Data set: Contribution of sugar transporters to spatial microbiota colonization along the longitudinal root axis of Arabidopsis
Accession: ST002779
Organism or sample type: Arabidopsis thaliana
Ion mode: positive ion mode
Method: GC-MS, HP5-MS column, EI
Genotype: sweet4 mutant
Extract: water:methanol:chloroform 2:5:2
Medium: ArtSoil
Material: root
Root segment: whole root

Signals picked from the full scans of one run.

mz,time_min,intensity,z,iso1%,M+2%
225.1,23.92,2.6e3,-,-,-
318.1,23.92,2.3e3,-,-,-
191.1,23.93,2.0e4,-,-,-
261.2,23.93,1.9e4,1,23,-
354.3,23.93,1.8e4,-,-,-
274.3,23.93,1.3e4,-,-,-
368.3,23.93,1.3e4,1,35,-
197.1,23.93,1.3e4,-,-,-
283.2,23.93,1.2e4,1,32,27
94.1,23.93,1.2e4,-,-,-
205.2,23.93,1.1e4,-,-,-
395.4,23.93,1.1e4,-,-,-
233.2,23.93,1.1e4,-,-,-
219.1,23.93,1.1e4,-,-,-
196.1,23.93,9.6e3,-,-,-
139.1,23.93,8.9e3,-,-,-
116.1,23.93,8.8e3,-,-,-
289.3,23.93,7.8e3,-,-,-
89.0,23.93,5.6e3,-,-,-
243.1,23.93,5.2e3,-,-,-
239.1,23.93,4.8e3,-,-,-
84.1,23.93,4.4e3,-,-,-
167.1,23.93,4.2e3,-,-,-
370.3,23.93,4.1e3,-,-,-
198.1,23.93,3.7e3,-,-,-
222.2,23.93,3.7e3,-,-,-
61.0,23.93,3.6e3,-,-,-
154.1,23.93,3.4e3,-,-,-
220.1,23.93,3.2e3,-,-,-
184.1,23.93,3.1e3,-,-,-
212.1,23.93,3.0e3,-,-,-
458.4,23.93,3.0e3,1,39,15
271.1,23.93,3.0e3,-,-,-
325.1,23.93,2.6e3,-,-,-
223.0,23.93,2.6e3,-,-,-
457.3,23.93,2.5e3,-,-,-
344.1,23.93,2.5e3,-,-,-
386.3,23.93,2.4e3,-,-,-
340.3,23.93,2.4e3,-,-,-
313.2,23.93,2.4e3,-,-,-
